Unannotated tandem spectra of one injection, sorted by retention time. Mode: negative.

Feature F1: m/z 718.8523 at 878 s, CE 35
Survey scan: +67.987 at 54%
{132.922 : 20; 174.956 : 100; 202.891 : 22; 242.943 : 49; 310.929 : 37; 363.745 : 24; 378.920 : 26; 672.367 : 22}

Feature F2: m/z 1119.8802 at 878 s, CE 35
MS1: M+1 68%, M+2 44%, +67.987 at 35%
{140.108 : 4; 140.985 : 5; 165.877 : 5; 253.174 : 6; 394.715 : 6; 446.006 : 6; 502.418 : 6; 535.950 : 6; 554.983 : 6; 941.780 : 100; 1042.509 : 7; 1055.869 : 9; 1079.886 : 7}

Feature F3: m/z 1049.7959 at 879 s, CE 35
{116.116 : 58; 130.857 : 73; 200.884 : 85; 259.713 : 90; 334.871 : 89; 354.147 : 87; 364.376 : 87; 574.359 : 90; 769.939 : 100; 1037.145 : 100}

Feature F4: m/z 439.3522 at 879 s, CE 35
{100.012 : 21; 116.081 : 22; 149.078 : 22; 166.923 : 100; 174.955 : 60; 207.013 : 28; 234.911 : 46; 284.193 : 22; 325.031 : 29}

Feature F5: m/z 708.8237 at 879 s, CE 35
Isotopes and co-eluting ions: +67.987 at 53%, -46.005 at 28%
{114.115 : 29; 164.928 : 100; 174.956 : 82; 227.273 : 29; 300.901 : 29; 310.929 : 26; 315.310 : 30; 511.505 : 32; 513.180 : 29; 537.076 : 34; 544.376 : 26}

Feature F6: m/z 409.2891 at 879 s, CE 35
{100.983 : 82; 132.119 : 85; 219.053 : 96; 346.778 : 81; 354.188 : 100}

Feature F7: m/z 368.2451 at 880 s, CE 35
{65.948 : 38; 93.956 : 38; 105.010 : 68; 105.142 : 43; 224.076 : 96; 296.096 : 72; 324.091 : 100}

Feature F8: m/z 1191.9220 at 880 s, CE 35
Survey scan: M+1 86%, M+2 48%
{113.892 : 6; 169.092 : 8; 364.006 : 11; 413.183 : 10; 682.333 : 11; 759.529 : 12; 797.599 : 13; 890.340 : 13; 1013.819 : 86; 1055.867 : 100}

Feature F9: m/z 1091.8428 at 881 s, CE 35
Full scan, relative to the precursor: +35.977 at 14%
{108.046 : 66; 115.086 : 73; 122.951 : 75; 161.960 : 80; 211.258 : 74; 287.760 : 86; 387.860 : 100; 757.163 : 93; 764.646 : 88}

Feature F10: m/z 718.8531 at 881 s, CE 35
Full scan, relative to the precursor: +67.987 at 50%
{91.111 : 20; 134.113 : 21; 174.956 : 100; 242.943 : 34; 270.067 : 19; 274.852 : 21; 310.930 : 33; 378.917 : 33; 390.360 : 19; 677.911 : 19}

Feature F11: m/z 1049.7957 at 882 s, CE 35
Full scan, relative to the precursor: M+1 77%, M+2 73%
{103.078 : 49; 112.915 : 60; 125.865 : 59; 176.126 : 78; 322.248 : 96; 604.401 : 89; 642.704 : 100; 705.477 : 96; 728.030 : 78; 728.227 : 84}

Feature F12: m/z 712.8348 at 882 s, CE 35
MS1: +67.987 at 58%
{95.881 : 20; 109.914 : 21; 110.011 : 18; 158.170 : 17; 174.956 : 53; 181.802 : 19; 238.189 : 18; 242.942 : 21; 261.746 : 19; 304.915 : 100; 345.371 : 20; 369.314 : 21; 409.856 : 21; 472.564 : 20; 558.554 : 22}

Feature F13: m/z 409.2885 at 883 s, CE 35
{80.974 : 96; 81.944 : 87; 86.071 : 83; 118.066 : 87; 193.008 : 100; 207.185 : 86; 237.143 : 89; 304.787 : 93; 334.927 : 98}

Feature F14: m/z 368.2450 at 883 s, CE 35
{66.889 : 37; 191.128 : 37; 206.212 : 39; 224.076 : 100; 296.097 : 53; 298.822 : 56; 324.091 : 48; 359.310 : 41}

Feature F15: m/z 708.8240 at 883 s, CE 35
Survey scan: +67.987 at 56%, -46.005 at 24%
{93.014 : 36; 100.862 : 40; 164.927 : 100; 174.956 : 81; 176.131 : 31; 213.966 : 29; 215.980 : 35; 232.914 : 33; 242.943 : 47; 300.901 : 43; 368.890 : 71; 400.841 : 31; 631.795 : 35}

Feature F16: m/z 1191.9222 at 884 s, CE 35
{139.053 : 8; 213.969 : 11; 215.910 : 12; 306.010 : 11; 314.014 : 12; 474.560 : 14; 496.491 : 14; 635.485 : 13; 755.686 : 12; 755.786 : 13; 880.990 : 13; 998.784 : 20; 1014.823 : 75; 1056.868 : 100; 1163.975 : 14}

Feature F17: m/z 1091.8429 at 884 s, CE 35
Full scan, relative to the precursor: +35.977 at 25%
{105.079 : 48; 120.966 : 59; 134.088 : 73; 156.029 : 63; 173.980 : 67; 175.214 : 77; 302.026 : 87; 362.015 : 82; 663.929 : 90; 703.663 : 81; 723.063 : 99; 964.246 : 100; 1004.241 : 90}

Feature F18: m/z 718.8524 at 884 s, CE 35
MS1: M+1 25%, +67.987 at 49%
{83.948 : 27; 159.829 : 22; 164.928 : 33; 168.905 : 24; 170.194 : 24; 174.956 : 100; 242.944 : 76; 268.709 : 22; 282.864 : 25; 310.931 : 51; 378.920 : 33; 428.949 : 33; 672.361 : 49}

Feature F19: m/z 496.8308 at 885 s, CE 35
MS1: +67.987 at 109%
{156.895 : 73; 157.987 : 67; 166.922 : 100; 238.154 : 68; 292.869 : 65; 324.892 : 53; 456.395 : 53}

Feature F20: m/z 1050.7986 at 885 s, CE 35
{108.989 : 46; 158.827 : 72; 166.136 : 60; 177.227 : 67; 199.979 : 61; 661.536 : 84; 710.848 : 100}

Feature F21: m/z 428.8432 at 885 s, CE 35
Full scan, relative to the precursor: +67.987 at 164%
{104.900 : 55; 164.927 : 53; 166.923 : 100; 209.112 : 42; 352.167 : 55; 398.858 : 45; 406.362 : 53}

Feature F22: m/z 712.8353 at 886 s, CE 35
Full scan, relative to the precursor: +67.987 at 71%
{97.035 : 26; 104.897 : 23; 117.856 : 24; 174.956 : 100; 233.161 : 27; 261.121 : 26; 286.125 : 27; 304.915 : 98; 332.746 : 26; 389.343 : 27}

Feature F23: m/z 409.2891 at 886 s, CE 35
{79.006 : 83; 148.192 : 76; 175.812 : 100; 338.239 : 85}

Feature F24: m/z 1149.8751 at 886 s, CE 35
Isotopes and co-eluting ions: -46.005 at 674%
{109.086 : 7; 132.100 : 8; 205.816 : 14; 601.786 : 13; 672.656 : 13; 928.302 : 14; 1013.819 : 100}

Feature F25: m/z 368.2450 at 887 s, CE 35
{74.991 : 28; 110.040 : 28; 155.913 : 33; 163.125 : 36; 190.047 : 29; 224.076 : 45; 296.096 : 45; 324.092 : 100}

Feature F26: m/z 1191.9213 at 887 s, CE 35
{116.937 : 6; 175.910 : 8; 178.906 : 8; 220.772 : 8; 228.957 : 10; 344.895 : 10; 379.884 : 10; 414.290 : 11; 416.158 : 9; 438.841 : 10; 482.458 : 10; 997.786 : 24; 1013.820 : 100; 1055.865 : 77}

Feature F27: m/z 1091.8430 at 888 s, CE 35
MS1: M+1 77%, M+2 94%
{104.852 : 48; 139.938 : 68; 178.789 : 71; 440.063 : 78; 812.443 : 89; 907.435 : 85; 923.514 : 99; 1011.418 : 100}

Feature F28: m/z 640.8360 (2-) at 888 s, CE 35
{164.926 : 60; 173.402 : 100; 173.411 : 77; 174.955 : 32; 232.913 : 66; 239.983 : 13; 242.943 : 18; 289.335 : 15; 300.900 : 28; 326.999 : 17; 350.081 : 16; 368.888 : 37; 389.547 : 14; 436.875 : 19; 471.308 : 16; 764.860 : 18; 852.348 : 18; 1052.435 : 17}

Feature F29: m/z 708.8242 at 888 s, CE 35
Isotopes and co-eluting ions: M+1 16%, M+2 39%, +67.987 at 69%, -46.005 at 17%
{164.927 : 83; 174.956 : 100; 208.089 : 43; 232.915 : 72; 250.150 : 36; 265.833 : 34; 271.248 : 37; 279.178 : 39; 348.721 : 38; 364.992 : 37; 368.889 : 52; 609.647 : 50}

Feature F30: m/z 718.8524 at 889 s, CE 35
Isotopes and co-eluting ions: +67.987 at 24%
{174.956 : 100; 216.135 : 25; 242.944 : 58; 310.931 : 41; 378.919 : 26; 384.669 : 24; 502.799 : 21; 516.965 : 21; 652.485 : 21}

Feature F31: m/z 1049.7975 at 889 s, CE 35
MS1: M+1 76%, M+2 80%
{104.071 : 36; 104.889 : 47; 110.876 : 49; 117.131 : 57; 141.938 : 61; 172.986 : 58; 180.803 : 61; 253.039 : 63; 325.751 : 67; 406.967 : 73; 438.157 : 94; 467.199 : 78; 631.229 : 80; 631.432 : 78; 763.525 : 100; 784.768 : 91}

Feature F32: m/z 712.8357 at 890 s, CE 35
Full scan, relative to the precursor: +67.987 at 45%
{174.957 : 84; 215.091 : 25; 218.928 : 26; 273.235 : 23; 304.914 : 100; 479.328 : 28}

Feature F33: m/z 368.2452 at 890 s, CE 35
{62.064 : 36; 174.894 : 37; 224.076 : 53; 256.305 : 40; 268.066 : 43; 296.097 : 100; 324.091 : 87; 351.748 : 35}

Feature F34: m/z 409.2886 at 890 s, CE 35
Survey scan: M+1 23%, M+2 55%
{88.883 : 90; 104.953 : 91; 236.121 : 91; 303.784 : 100}

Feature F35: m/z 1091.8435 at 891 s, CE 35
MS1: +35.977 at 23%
{104.927 : 69; 110.081 : 50; 143.026 : 59; 158.853 : 66; 345.905 : 80; 516.776 : 100}

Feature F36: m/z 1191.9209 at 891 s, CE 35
{121.856 : 10; 387.073 : 18; 481.373 : 18; 612.215 : 15; 997.780 : 23; 1013.818 : 97; 1055.868 : 100}

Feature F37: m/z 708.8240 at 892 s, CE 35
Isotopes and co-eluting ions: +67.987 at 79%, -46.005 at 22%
{99.964 : 45; 104.920 : 52; 164.059 : 52; 164.927 : 100; 174.956 : 94; 232.914 : 55; 273.959 : 44; 366.204 : 46; 368.890 : 92; 440.709 : 47; 494.754 : 45; 510.712 : 43}

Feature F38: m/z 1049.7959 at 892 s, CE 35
{104.874 : 66; 129.948 : 63; 159.037 : 73; 183.969 : 86; 251.800 : 79; 463.973 : 100}

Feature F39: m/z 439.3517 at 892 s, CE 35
{154.823 : 18; 166.923 : 100; 174.955 : 38; 234.910 : 22; 242.942 : 22; 374.170 : 19}

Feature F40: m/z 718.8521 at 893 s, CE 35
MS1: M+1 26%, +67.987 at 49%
{100.867 : 18; 105.029 : 18; 108.130 : 22; 109.041 : 20; 174.956 : 100; 187.147 : 21; 242.943 : 42; 332.279 : 22; 409.250 : 24; 438.927 : 23}

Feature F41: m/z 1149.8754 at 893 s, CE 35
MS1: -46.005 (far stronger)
{137.945 : 9; 139.893 : 10; 152.018 : 10; 176.845 : 9; 209.823 : 10; 217.248 : 11; 247.189 : 10; 322.761 : 12; 336.779 : 11; 519.072 : 13; 540.120 : 12; 602.975 : 11; 997.785 : 20; 1013.818 : 100; 1046.336 : 13; 1051.244 : 15}

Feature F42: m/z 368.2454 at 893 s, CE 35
{102.116 : 51; 136.957 : 65; 226.020 : 56; 293.705 : 59; 296.096 : 51; 304.069 : 52; 324.092 : 100}

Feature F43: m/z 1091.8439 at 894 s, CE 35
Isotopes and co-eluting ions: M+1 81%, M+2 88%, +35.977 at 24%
{104.918 : 80; 110.010 : 61; 124.971 : 60; 134.826 : 63; 140.143 : 74; 140.955 : 66; 150.987 : 77; 151.017 : 80; 153.978 : 72; 280.728 : 87; 282.032 : 88; 421.004 : 89; 527.485 : 91; 640.424 : 82; 684.613 : 91; 846.346 : 90; 871.042 : 100; 1079.424 : 99}

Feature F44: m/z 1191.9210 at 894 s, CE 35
{135.054 : 6; 192.918 : 8; 197.842 : 8; 212.902 : 8; 216.893 : 9; 226.047 : 9; 239.106 : 8; 270.224 : 9; 287.904 : 8; 426.964 : 10; 488.882 : 9; 527.428 : 9; 534.076 : 10; 997.795 : 11; 1013.819 : 100; 1014.942 : 12; 1025.808 : 11; 1055.866 : 76}

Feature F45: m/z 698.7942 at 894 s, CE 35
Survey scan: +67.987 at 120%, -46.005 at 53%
{107.126 : 46; 107.944 : 43; 164.927 : 100; 166.055 : 44; 183.113 : 59; 204.196 : 48; 205.998 : 48; 232.915 : 46; 278.936 : 58; 322.843 : 54; 394.299 : 45; 396.486 : 58; 501.217 : 45; 682.341 : 48}

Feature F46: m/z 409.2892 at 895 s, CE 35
{93.075 : 100; 337.367 : 89; 397.661 : 100}

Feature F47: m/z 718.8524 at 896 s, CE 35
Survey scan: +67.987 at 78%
{165.962 : 18; 174.956 : 100; 187.991 : 19; 242.944 : 52; 260.716 : 20; 310.930 : 25; 334.997 : 19; 336.314 : 19; 378.920 : 21; 541.309 : 20; 571.892 : 19; 638.937 : 22; 672.361 : 29}

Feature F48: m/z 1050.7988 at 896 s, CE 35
{104.865 : 48; 104.869 : 66; 378.763 : 92; 560.622 : 84; 611.019 : 91; 759.575 : 100; 790.603 : 88}

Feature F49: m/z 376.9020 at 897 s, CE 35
{104.953 : 100; 112.985 : 34; 125.873 : 16; 176.883 : 18; 201.077 : 16; 202.251 : 20; 278.041 : 16; 295.994 : 18}

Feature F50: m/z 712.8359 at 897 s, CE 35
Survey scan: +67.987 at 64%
{166.924 : 24; 174.956 : 54; 184.111 : 19; 236.009 : 21; 304.897 : 28; 304.914 : 100; 336.934 : 20; 372.902 : 34; 379.768 : 21; 426.663 : 21; 446.757 : 23; 452.779 : 21; 464.162 : 23}

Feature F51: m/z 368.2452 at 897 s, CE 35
{61.067 : 41; 67.941 : 45; 68.960 : 48; 160.091 : 43; 190.979 : 54; 203.789 : 46; 242.174 : 47; 260.716 : 47; 296.097 : 95; 324.092 : 100; 336.325 : 52; 361.248 : 50}

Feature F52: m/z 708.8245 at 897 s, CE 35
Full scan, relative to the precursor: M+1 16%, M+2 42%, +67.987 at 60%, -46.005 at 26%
{104.987 : 40; 164.928 : 100; 174.957 : 37; 195.013 : 32; 267.323 : 31; 314.728 : 36; 368.889 : 59; 500.404 : 30; 559.282 : 38}

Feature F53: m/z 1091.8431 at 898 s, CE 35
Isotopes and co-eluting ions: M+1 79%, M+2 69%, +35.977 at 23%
{104.934 : 42; 110.106 : 51; 155.138 : 68; 181.869 : 63; 197.081 : 68; 200.219 : 65; 209.828 : 68; 213.130 : 79; 287.080 : 100}

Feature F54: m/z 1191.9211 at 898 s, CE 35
{130.024 : 9; 175.184 : 9; 254.150 : 10; 295.021 : 11; 369.003 : 10; 369.096 : 10; 539.649 : 12; 548.965 : 11; 665.767 : 10; 783.617 : 11; 872.543 : 11; 1014.822 : 83; 1056.869 : 100}

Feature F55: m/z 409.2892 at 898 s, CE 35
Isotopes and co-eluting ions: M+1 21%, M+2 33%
{98.040 : 85; 162.967 : 76; 233.901 : 86; 240.965 : 100; 247.857 : 85; 257.252 : 90; 307.329 : 93; 323.782 : 96}

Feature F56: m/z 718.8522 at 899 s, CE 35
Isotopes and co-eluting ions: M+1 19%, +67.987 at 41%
{89.992 : 18; 156.830 : 21; 174.956 : 100; 209.924 : 20; 242.943 : 40; 310.931 : 34; 378.918 : 48; 411.333 : 24; 639.410 : 23; 672.362 : 31}

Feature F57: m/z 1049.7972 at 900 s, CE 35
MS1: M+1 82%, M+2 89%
{121.831 : 58; 166.074 : 77; 218.020 : 78; 292.310 : 89; 481.457 : 85; 505.686 : 91; 918.782 : 93; 944.595 : 100}

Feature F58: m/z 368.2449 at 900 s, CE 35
{82.962 : 37; 98.032 : 36; 133.917 : 39; 224.075 : 73; 227.161 : 44; 281.861 : 37; 324.092 : 100}

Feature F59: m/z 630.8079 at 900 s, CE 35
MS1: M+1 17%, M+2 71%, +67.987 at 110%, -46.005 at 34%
{82.071 : 42; 102.956 : 40; 104.953 : 38; 154.898 : 41; 159.143 : 39; 164.926 : 100; 174.955 : 63; 184.193 : 38; 202.880 : 37; 232.913 : 44; 243.988 : 39; 290.872 : 43; 300.901 : 69; 309.354 : 40; 358.859 : 64; 369.284 : 38; 410.202 : 43; 530.203 : 44}

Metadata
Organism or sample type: Homo sapiens
Acquired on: Obitrap ID-X Tribrid
Decomposition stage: Fresh
Method: HILIC, negative ESI, metabolomics
Clinical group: deceased body donor
Time: 2-10 days (fresh, pre-placement)
Material: tibial bone
Dataset: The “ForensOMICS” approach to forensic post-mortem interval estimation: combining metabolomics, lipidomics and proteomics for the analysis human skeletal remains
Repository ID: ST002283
